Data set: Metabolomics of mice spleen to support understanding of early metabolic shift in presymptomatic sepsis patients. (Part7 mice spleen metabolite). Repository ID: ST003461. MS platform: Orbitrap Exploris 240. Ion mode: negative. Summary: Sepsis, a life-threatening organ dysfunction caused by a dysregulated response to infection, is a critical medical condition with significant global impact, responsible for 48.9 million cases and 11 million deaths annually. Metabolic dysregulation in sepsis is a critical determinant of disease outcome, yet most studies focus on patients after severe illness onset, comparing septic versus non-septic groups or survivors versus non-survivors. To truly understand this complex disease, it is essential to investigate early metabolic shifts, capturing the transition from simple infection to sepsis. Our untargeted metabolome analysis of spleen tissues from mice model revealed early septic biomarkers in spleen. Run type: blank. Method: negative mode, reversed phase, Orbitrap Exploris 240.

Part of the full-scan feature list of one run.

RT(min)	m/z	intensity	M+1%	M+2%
11.49	418.846	2.4e4	-	-
11.51	224.909	4.2e4	-	-
11.51	617.768	3.5e4	-	-
11.51	89.941	3.5e4	-	-
11.51	141.936	3.2e4	-	-
11.51	860.678	3.0e4	-	-
11.53	157.863	3.9e4	-	-
11.53	261.881	3.5e4	-	-
11.53	669.749	3.3e4	-	-
11.53	204.974	3.2e4	-	-
11.53	541.824	3.2e4	-	-
11.53	464.164	3.1e4	-	-
11.53	236.880	3.0e4	-	-
11.53	394.818	2.7e4	-	-
11.53	167.923	2.6e4	-	-
11.54	206.855	4.7e4	-	-
11.54	327.831	4.2e4	-	-
11.54	333.865	3.0e4	-	-
11.54	128.871	2.8e4	-	-
11.54	579.813	2.5e4	-	-
11.55	271.228	4.8e4	-	-
11.55	257.920	4.1e4	-	-
11.56	349.866	5.0e4	-	-
11.56	544.819	4.1e4	-	-
11.56	611.717	3.1e4	-	-
11.56	330.899	2.7e4	-	-
11.57	556.720	3.8e4	-	-
11.57	218.952	3.4e4	-	-
11.57	202.929	3.2e4	-	-
11.57	588.820	3.1e4	-	-
11.57	189.940	2.5e4	-	-
11.57	220.945	2.5e4	-	-
11.58	203.074	3.4e4	-	-
11.58	657.717	2.9e4	-	-
11.58	495.791	2.7e4	-	-
11.59	302.874	4.3e4	-	-
11.59	284.878	4.2e4	-	-
11.59	397.138	3.6e4	-	-
11.59	143.914	3.5e4	-	-
11.59	199.851	3.5e4	-	-
11.59	166.994	3.4e4	-	-
11.59	350.858	3.4e4	-	-
11.59	229.862	3.1e4	-	-
11.59	173.876	2.9e4	-	-
11.59	602.766	2.7e4	-	-
11.59	385.163	2.5e4	-	-
11.60	327.906	3.5e4	-	-
11.60	148.939	2.8e4	-	-
11.61	159.887	4.2e4	-	-
11.61	263.866	3.8e4	-	-
11.61	260.902	3.7e4	-	-
11.61	174.961	2.6e4	-	-
11.62	553.875	3.8e4	-	-
11.62	135.895	3.3e4	-	-
11.62	248.922	3.2e4	-	-
11.62	131.935	2.9e4	-	-
11.62	237.959	2.8e4	-	-
11.62	404.955	2.5e4	-	-
11.64	233.890	4.2e4	-	-
11.64	321.872	3.2e4	-	-
11.64	538.801	3.1e4	-	-
11.64	344.864	2.7e4	-	-
11.65	306.908	3.2e4	-	-
11.65	367.877	3.2e4	-	-
11.65	482.811	2.6e4	-	-
11.65	618.735	2.1e4	-	-
11.66	256.921	4.0e4	-	-
11.66	339.233	3.8e4	-	-
11.66	325.907	3.7e4	-	-
11.66	238.859	3.3e4	-	-
11.66	860.678	2.7e4	-	-
11.66	324.908	2.6e4	-	-
11.67	294.880	5.2e4	-	-
11.67	365.884	5.0e4	-	-
11.67	343.893	3.1e4	-	-
11.67	418.846	2.5e4	-	-
11.68	141.912	5.7e4	-	-
11.68	319.890	3.6e4	-	-
11.68	246.908	3.4e4	-	-
11.68	488.779	3.1e4	-	-
11.68	579.812	3.1e4	-	-
11.68	141.936	3.1e4	-	-
11.68	336.846	2.5e4	-	-
11.69	262.858	3.8e4	-	-
11.69	340.203	3.6e4	-	-
11.69	488.808	2.9e4	-	-
11.69	147.935	2.7e4	-	-
11.69	178.949	2.6e4	-	-
11.70	690.749	3.5e4	-	-
11.70	147.942	2.9e4	-	-
11.71	597.789	3.6e4	-	-
11.71	290.890	2.9e4	-	-
11.71	186.853	2.9e4	-	-
11.71	355.849	2.7e4	-	-
11.72	100.953	2.9e4	-	-
11.73	598.854	5.3e4	-	-
11.73	474.781	4.2e4	-	-
11.73	384.874	4.1e4	-	-
11.73	426.829	3.9e4	-	-
11.73	756.741	3.5e4	-	-
11.73	244.884	3.4e4	-	-
11.73	248.922	2.9e4	-	-
11.73	117.000	2.9e4	-	-
11.74	680.058	8.4e4	65	-
11.74	670.029	5.9e4	-	-
11.74	188.888	4.3e4	-	-
11.74	522.776	3.4e4	-	-
11.74	426.103	3.4e4	-	-
11.74	305.870	3.2e4	-	-
11.74	208.977	3.0e4	-	-
11.74	193.997	2.6e4	-	-
11.74	324.846	2.1e4	-	-
11.76	124.891	5.2e4	-	-
11.76	669.749	4.4e4	-	-
11.76	147.939	3.7e4	-	-
11.76	463.890	3.3e4	-	-
11.76	214.880	3.1e4	-	-
11.76	744.784	3.0e4	-	-
11.76	398.887	2.8e4	-	-
11.76	320.834	2.7e4	-	-
11.76	159.008	2.5e4	-	-
11.76	129.933	2.4e4	-	-
11.77	297.925	4.9e4	-	-
11.77	199.851	4.5e4	-	-
11.77	672.026	4.2e4	-	-
11.77	162.934	4.1e4	-	-
11.77	181.907	4.0e4	-	-
11.77	176.949	3.6e4	-	-
11.77	176.875	3.5e4	-	-
11.77	136.892	3.4e4	-	-
11.77	202.929	3.0e4	-	-
11.78	172.894	4.8e4	-	-
11.78	594.838	3.9e4	-	-
11.78	582.881	3.2e4	-	-
11.79	160.977	5.2e4	-	-
11.79	228.897	4.3e4	-	-
11.79	146.884	3.9e4	-	-
11.79	189.940	3.4e4	-	-
11.80	154.974	3.4e4	-	-
11.80	261.881	3.3e4	-	-
11.80	407.879	3.2e4	-	-
11.80	418.846	3.1e4	-	-
11.80	221.842	3.1e4	-	-
11.81	219.950	7.9e4	-	-
11.81	641.777	4.0e4	-	-
11.81	155.897	3.6e4	-	-
11.81	184.890	3.5e4	-	-
11.81	204.974	3.4e4	-	-
11.81	617.767	2.7e4	-	-
11.81	602.766	2.6e4	-	-
11.82	131.944	3.9e4	-	-
11.82	250.884	3.8e4	-	-
11.82	86.947	3.5e4	-	-
11.82	766.697	3.2e4	-	-
11.82	450.842	2.9e4	-	-
11.82	324.908	2.7e4	-	-
11.82	148.939	2.6e4	-	-
11.82	644.851	2.5e4	-	-
11.82	405.848	2.5e4	-	-
11.83	89.941	3.4e4	-	-
11.83	262.858	2.7e4	-	-
11.83	408.843	2.5e4	-	-
11.84	142.929	3.8e4	-	-
11.84	222.841	3.0e4	-	-
11.84	388.889	2.4e4	-	-
11.84	209.928	2.4e4	-	-
11.85	327.831	4.1e4	-	-
11.85	186.934	3.6e4	-	-
11.85	224.909	2.8e4	-	-
11.85	130.939	2.6e4	-	-
11.85	178.949	2.6e4	-	-
11.87	170.833	4.1e4	-	-
11.87	463.890	3.9e4	-	-
11.87	452.923	3.6e4	-	-
11.87	173.876	3.6e4	-	-
11.87	455.787	3.5e4	-	-
11.87	348.839	3.3e4	-	-
11.87	225.799	2.7e4	-	-
11.87	102.957	2.7e4	-	-
11.87	591.763	2.7e4	-	-
11.87	167.924	2.7e4	-	-
11.88	556.720	3.7e4	-	-
11.88	293.179	3.6e4	-	-
11.88	209.918	3.6e4	-	-
11.88	128.871	3.4e4	-	-
11.88	208.977	2.1e4	-	-
11.89	318.798	4.2e4	-	-
11.89	464.803	3.6e4	-	-
11.89	203.074	3.2e4	-	-
11.89	100.953	3.0e4	-	-
11.89	367.878	2.7e4	-	-
11.89	482.811	2.2e4	-	-
11.90	417.849	3.6e4	-	-
11.90	187.889	3.4e4	-	-
11.90	397.138	3.3e4	-	-
11.90	437.814	2.7e4	-	-
11.91	263.866	3.9e4	-	-
11.91	176.875	3.4e4	-	-
11.91	365.884	3.1e4	-	-
11.91	538.801	2.5e4	-	-
11.92	216.870	3.8e4	-	-
11.92	384.874	3.6e4	-	-
11.92	306.859	3.1e4	-	-
11.92	516.823	2.2e4	-	-
11.93	561.865	4.5e4	-	-
11.93	222.841	4.5e4	-	-
11.93	182.902	4.1e4	-	-
11.93	191.946	3.6e4	-	-
11.93	488.778	3.5e4	-	-
11.93	464.163	3.5e4	-	-
11.93	292.883	3.4e4	-	-
11.93	256.868	3.4e4	-	-
11.93	131.935	2.9e4	-	-
11.93	186.114	2.7e4	-	-
11.94	535.807	3.5e4	-	-
11.95	178.961	3.5e4	-	-
11.95	790.696	3.1e4	-	-
11.96	320.834	2.8e4	-	-
11.98	102.934	8.1e4	-	-
11.98	462.878	7.7e4	-	-
11.98	690.749	3.9e4	-	-
11.98	550.800	3.4e4	-	-
11.98	119.033	2.6e4	-	-
11.98	330.827	2.5e4	-	-
11.99	284.878	3.8e4	-	-
11.99	340.203	3.6e4	-	-
11.99	527.809	3.3e4	-	-
11.99	123.911	2.9e4	-	-
11.99	748.724	2.9e4	-	-
11.99	493.855	2.6e4	-	-
12.00	489.826	5.1e4	-	-
12.00	184.890	4.2e4	-	-
12.00	143.914	3.0e4	-	-
12.00	517.779	2.9e4	-	-
12.01	778.711	4.3e4	-	-
12.01	398.887	3.3e4	-	-
12.01	860.679	3.2e4	-	-
12.01	154.974	3.2e4	-	-
12.01	321.889	2.8e4	-	-
12.01	174.961	2.4e4	-	-
12.01	392.869	2.3e4	-	-
12.02	221.842	3.0e4	-	-
12.03	657.749	4.7e4	-	-
12.03	218.952	3.4e4	-	-
12.04	356.129	5.2e4	-	-
12.04	166.994	4.4e4	-	-
12.04	209.928	2.6e4	-	-
12.04	667.704	2.5e4	-	-
12.05	155.897	4.0e4	-	-
12.06	349.867	5.2e4	-	-
12.06	138.899	3.6e4	-	-
12.06	318.798	3.5e4	-	-
12.06	325.907	3.4e4	-	-
12.06	333.864	3.2e4	-	-
12.06	306.908	3.1e4	-	-
12.06	157.863	2.8e4	-	-
12.07	344.864	2.8e4	-	-
12.07	256.920	2.7e4	-	-
12.07	446.833	2.7e4	-	-
12.08	328.891	4.0e4	-	-
12.08	539.826	2.9e4	-	-
12.10	201.867	5.5e4	-	-
12.10	259.872	5.0e4	-	-
12.10	271.874	4.2e4	-	-
12.10	385.163	4.1e4	-	-
12.10	304.915	3.8e4	-	-
12.10	171.947	3.4e4	-	-
12.10	131.935	3.2e4	-	-
12.10	262.858	3.1e4	-	-
12.10	397.138	2.9e4	-	-
12.10	494.816	2.8e4	-	-
12.10	337.876	2.6e4	-	-
12.10	618.735	2.4e4	-	-
12.11	83.931	5.5e4	-	-
12.11	165.894	4.7e4	-	-
12.11	251.914	3.9e4	-	-
12.11	657.717	3.5e4	-	-
12.11	235.827	3.5e4	-	-
12.11	557.815	3.2e4	-	-
12.11	597.790	3.1e4	-	-
12.11	481.793	3.0e4	-	-
12.11	159.947	2.7e4	-	-
12.12	126.874	5.0e4	-	-
12.12	121.923	4.6e4	-	-
12.12	181.907	3.8e4	-	-
12.12	141.936	3.4e4	-	-
12.12	86.947	3.3e4	-	-
12.12	321.872	2.5e4	-	-
12.13	278.890	4.4e4	-	-
12.13	130.984	4.0e4	-	-
12.13	346.864	3.6e4	-	-
12.13	678.797	3.3e4	-	-
12.13	466.797	2.2e4	-	-
12.14	178.904	3.2e4	-	-
12.14	790.695	2.8e4	-	-
12.15	202.929	3.4e4	-	-
12.15	319.890	3.2e4	-	-
12.15	154.974	2.8e4	-	-
12.16	793.691	3.5e4	-	-
12.16	519.778	3.5e4	-	-
12.16	147.942	3.3e4	-	-
12.16	290.890	3.2e4	-	-
12.16	100.953	3.1e4	-	-
12.16	541.823	3.0e4	-	-
12.16	236.920	2.8e4	-	-
12.16	538.826	2.8e4	-	-
12.16	186.114	2.6e4	-	-
12.17	308.864	3.9e4	-	-
12.17	579.812	3.5e4	-	-
12.17	181.977	2.9e4	-	-
12.18	187.098	3.8e4	-	-
12.18	550.800	3.3e4	-	-
12.18	535.806	2.4e4	-	-
12.18	318.872	2.4e4	-	-
12.20	402.867	4.6e4	-	-
12.20	451.808	4.5e4	-	-
12.20	309.857	4.1e4	-	-
12.20	89.941	3.0e4	-	-
12.21	279.866	2.5e4	-	-
12.22	276.896	3.5e4	-	-
12.22	208.977	3.2e4	-	-
12.22	156.895	2.9e4	-	-
12.22	306.925	2.9e4	-	-
12.22	437.814	2.8e4	-	-
12.22	464.163	2.8e4	-	-
12.22	722.793	2.7e4	-	-
12.23	452.923	3.7e4	-	-
12.23	186.934	3.5e4	-	-
12.23	669.749	3.5e4	-	-
12.23	256.868	3.2e4	-	-
12.23	306.908	2.8e4	-	-
12.23	178.904	2.7e4	-	-
12.23	174.961	2.1e4	-	-
12.24	123.911	2.9e4	-	-
12.25	321.872	2.6e4	-	-
12.26	218.952	3.2e4	-	-
12.26	147.942	3.1e4	-	-
12.26	407.879	3.1e4	-	-
12.26	142.944	2.6e4	-	-
12.27	235.827	5.9e4	-	-
12.27	284.878	4.6e4	-	-
12.27	165.894	4.5e4	-	-
12.27	285.853	4.3e4	-	-
12.27	538.802	4.2e4	-	-
12.27	229.862	3.6e4	-	-
12.27	187.889	3.3e4	-	-
12.27	204.974	3.2e4	-	-
12.27	157.863	3.2e4	-	-
12.27	120.908	3.1e4	-	-
12.27	262.858	3.0e4	-	-
12.27	167.924	2.7e4	-	-
12.27	189.940	2.5e4	-	-
12.28	261.881	4.0e4	-	-
12.28	561.865	3.9e4	-	-
12.28	330.899	3.6e4	-	-
12.28	778.712	3.4e4	-	-
12.28	641.777	2.9e4	-	-
12.29	191.932	4.8e4	-	-
12.29	182.902	3.9e4	-	-
12.29	176.949	3.8e4	-	-
12.29	602.765	3.0e4	-	-
12.29	556.720	3.0e4	-	-
12.29	678.796	2.6e4	-	-
12.29	297.864	2.5e4	-	-
12.30	260.902	3.3e4	-	-
12.32	257.920	4.4e4	-	-
12.32	463.890	3.6e4	-	-
12.32	750.722	3.5e4	-	-
12.32	582.881	3.3e4	-	-
12.32	320.834	3.3e4	-	-
12.32	251.915	3.1e4	-	-
12.33	372.901	4.5e4	-	-
12.33	136.872	3.5e4	-	-
12.33	860.677	3.1e4	-	-
12.33	679.706	2.9e4	-	-
12.33	482.811	2.7e4	-	-
12.34	468.816	4.0e4	-	-
12.34	244.884	3.9e4	-	-
12.34	102.957	3.3e4	-	-
12.34	117.000	2.4e4	-	-
12.34	143.914	2.3e4	-	-
12.35	541.823	3.6e4	-	-
12.35	630.764	3.3e4	-	-
12.35	292.883	2.9e4	-	-
12.35	432.182	2.3e4	-	-
12.36	611.718	3.1e4	-	-
12.36	214.880	2.7e4	-	-
12.36	644.850	2.6e4	-	-
12.37	131.944	3.4e4	-	-
12.37	246.908	3.4e4	-	-
12.37	256.921	3.2e4	-	-
12.37	495.791	2.8e4	-	-
12.38	327.831	4.7e4	-	-
12.38	321.872	3.5e4	-	-
12.38	147.939	3.4e4	-	-
12.38	130.984	3.3e4	-	-
12.38	553.876	3.2e4	-	-
12.38	193.997	2.9e4	-	-
12.39	206.855	3.8e4	-	-
12.39	228.897	3.6e4	-	-
